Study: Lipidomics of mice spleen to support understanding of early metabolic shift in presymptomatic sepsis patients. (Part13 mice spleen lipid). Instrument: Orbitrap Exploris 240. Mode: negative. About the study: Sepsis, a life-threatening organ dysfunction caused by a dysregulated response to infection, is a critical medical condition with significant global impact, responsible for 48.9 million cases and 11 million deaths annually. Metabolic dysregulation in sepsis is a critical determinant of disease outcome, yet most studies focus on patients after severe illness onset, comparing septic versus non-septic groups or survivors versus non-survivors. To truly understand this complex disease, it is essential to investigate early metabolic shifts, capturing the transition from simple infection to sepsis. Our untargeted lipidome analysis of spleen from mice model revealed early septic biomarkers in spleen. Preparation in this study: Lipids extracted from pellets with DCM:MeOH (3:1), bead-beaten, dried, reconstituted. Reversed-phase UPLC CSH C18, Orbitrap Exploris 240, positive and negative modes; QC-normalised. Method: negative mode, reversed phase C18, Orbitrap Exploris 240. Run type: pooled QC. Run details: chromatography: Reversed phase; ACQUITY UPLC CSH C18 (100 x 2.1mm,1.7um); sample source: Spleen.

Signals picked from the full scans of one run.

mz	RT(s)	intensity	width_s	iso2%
220.814	33	4.9e6	2	-
218.817	33	4.6e6	2	-
298.943	35	3.0e7	3	4
206.973	37	3.4e6	7	-
328.995	38	4.1e6	5	11
311.002	38	4.1e6	5	9
281.010	39	7.8e6	6	-
223.028	39	7.6e6	5	-
357.008	39	6.3e6	5	11
385.021	43	1.4e7	3	14
403.946	43	6.7e6	3	45
413.974	43	3.8e6	4	14
297.047	44	1.9e7	3	-
298.047	44	4.5e6	3	-
225.008	46	1.7e7	4	-
223.028	46	1.5e7	5	-
383.982	46	7.1e6	5	10
239.060	46	5.0e6	5	-
532.038	46	8.9e6	5	29
431.027	46	5.0e6	3	18
355.028	47	2.5e7	5	10
373.953	47	8.3e6	5	41
578.043	48	4.4e6	2	25
401.034	49	2.1e7	5	10
595.095	49	1.0e7	3	29
371.066	49	7.3e6	5	16
624.049	49	5.6e6	3	29
614.020	49	4.7e6	3	59
477.964	51	3.8e6	7	48
459.040	52	6.5e6	8	20
299.026	53	9.6e6	5	-
429.047	53	3.0e7	5	14
447.972	53	1.2e7	8	47
458.001	53	8.2e6	5	16
680.075	53	7.6e6	3	37
437.943	53	4.6e6	11	81
223.028	59	4.6e6	6	-
489.014	60	5.5e6	4	19
313.078	61	1.3e7	4	15
588.331	63	7.8e6	3	7
523.969	63	3.8e6	4	45
513.940	63	3.2e6	5	75
505.045	63	2.2e7	5	22
832.070	63	1.6e7	3	60
425.053	63	7.7e6	3	52
803.117	63	5.6e6	3	66
868.046	63	3.6e6	3	85
389.076	64	1.1e8	3	19
435.082	64	5.7e7	3	19
830.090	64	6.0e6	2	-
202.079	64	5.6e6	4	-
564.330	65	6.5e6	4	6
373.045	65	8.7e6	9	19
828.113	65	6.3e6	5	-
500.278	65	4.9e6	3	-
503.066	66	3.0e7	6	18
532.019	66	8.5e6	6	22
419.050	67	3.5e6	3	17
521.991	67	9.7e6	6	48
511.962	67	3.9e6	6	80
533.059	80	1.6e7	3	26
551.983	80	6.4e6	4	57
562.012	80	4.1e6	3	-
587.960	80	3.5e6	4	89
540.330	81	7.7e6	5	7
980.108	81	5.4e6	3	71
499.072	81	5.3e6	3	59
503.066	82	1.0e7	5	27
521.991	82	3.9e6	6	54
563.033	83	1.0e7	3	28
581.958	83	4.7e6	3	61
225.008	84	1.0e7	3	-
297.047	84	9.7e6	6	-
447.064	84	1.1e7	3	24
579.085	84	9.7e6	8	10
976.150	85	7.4e6	6	98
606.038	85	6.2e6	8	29
993.202	85	3.4e6	6	87
573.390	85	3.3e6	5	7
373.045	85	8.4e7	3	18
223.028	85	5.9e7	5	-
239.060	85	5.2e7	5	-
463.095	85	1.8e7	3	27
579.064	85	9.1e6	5	29
509.100	85	8.8e6	3	27
224.027	85	7.7e6	5	7
240.059	85	6.3e6	5	7
225.025	85	6.0e6	5	-
241.056	85	5.3e6	4	-
202.079	85	5.2e6	5	-
577.085	86	3.6e7	8	-
596.010	88	8.6e6	9	54
585.981	88	6.0e6	8	73
655.061	95	4.7e6	4	35
683.057	100	4.6e6	4	38
567.088	101	4.1e6	4	34
596.009	106	3.7e6	10	63
473.073	108	6.1e6	5	17
607.077	110	5.1e6	5	30
626.002	110	3.4e6	5	59
637.052	113	4.2e6	4	35
659.999	119	5.7e6	11	95
299.026	119	5.4e6	4	-
371.066	119	3.5e6	4	15
651.104	119	2.9e7	10	39
1141.239	120	3.5e6	8	107
1162.163	120	3.4e6	9	54
239.060	121	1.7e8	5	-
223.028	121	1.0e8	5	-
313.078	121	7.5e7	5	15
581.140	121	3.3e7	4	33
240.059	121	2.3e7	5	6
241.056	121	1.9e7	5	-
224.027	121	1.3e7	5	9
225.025	121	1.1e7	5	-
297.047	121	1.1e7	5	-
202.079	121	4.8e6	6	-
480.309	121	4.2e6	5	-
1124.187	121	5.7e6	8	101
571.111	121	4.4e6	7	55
680.057	123	4.0e6	10	37
523.062	124	7.1e6	5	33
670.028	125	6.5e6	11	68
671.099	128	4.4e6	3	43
454.134	128	3.8e6	3	55
371.066	129	7.5e6	5	20
595.101	129	6.7e6	4	34
445.239	129	4.4e6	5	-
667.533	130	1.4e7	4	10
666.536	130	3.5e6	4	-
567.088	133	1.2e8	3	35
521.082	133	3.6e7	3	31
454.134	133	4.0e6	3	51
557.059	134	8.4e6	3	59
507.121	134	7.0e6	8	29
635.075	134	6.7e6	3	28
299.026	134	4.9e6	9	-
637.050	135	4.4e6	4	39
671.099	136	2.5e7	5	47
653.080	137	5.0e6	3	36
651.105	137	4.2e6	5	-
787.066	137	3.4e6	4	54
447.064	138	9.1e6	6	24
585.980	140	9.5e6	6	82
976.150	140	6.7e6	5	77
575.109	140	5.0e6	9	-
461.116	141	1.0e9	4	27
507.121	141	5.0e8	5	26
577.085	141	2.9e7	6	25
465.110	141	2.7e7	4	6
497.093	141	2.0e7	7	60
923.238	141	1.7e7	5	80
202.079	141	1.6e7	5	-
596.010	141	6.9e6	7	60
203.087	141	5.5e6	5	-
588.979	141	4.8e6	6	27
389.076	142	1.0e7	7	20
417.072	142	4.9e6	4	19
371.065	142	4.0e6	3	-
671.099	145	2.7e7	4	44
717.105	145	1.3e7	4	48
623.090	145	8.0e6	5	29
651.104	147	4.8e6	6	37
607.059	156	4.7e6	4	30
651.104	168	5.1e6	6	37
670.028	168	3.4e6	5	70
734.018	173	4.9e6	10	102
726.123	173	1.2e7	10	-
727.121	173	9.1e6	10	-
647.128	174	6.7e6	9	-
1291.277	174	4.3e6	7	-
313.078	175	3.4e8	5	14
655.159	175	1.7e8	5	44
239.060	175	6.0e7	5	-
223.028	175	3.2e7	5	-
297.047	175	3.0e7	5	-
387.097	175	2.6e7	5	18
645.130	175	8.4e6	9	-
240.058	175	8.0e6	5	8
241.056	175	6.2e6	5	-
298.046	175	6.1e6	5	-
299.043	175	4.4e6	5	-
1289.277	175	3.6e6	8	-
225.025	175	3.6e6	5	-
202.079	176	8.3e6	6	-
681.155	176	6.2e6	5	40
224.027	176	4.2e6	5	-
1273.225	177	5.0e6	8	74
646.131	177	4.5e6	10	-
1272.225	177	3.9e6	8	-
1310.201	177	3.4e6	8	60
745.117	178	5.0e6	6	54
728.121	178	3.7e6	10	-
725.122	179	2.0e7	10	-
744.047	180	4.7e6	11	-
746.045	180	3.4e6	10	-
595.101	181	2.2e7	4	39
595.101	187	1.2e7	3	40
223.028	187	9.0e6	5	-
745.118	187	7.4e6	4	55
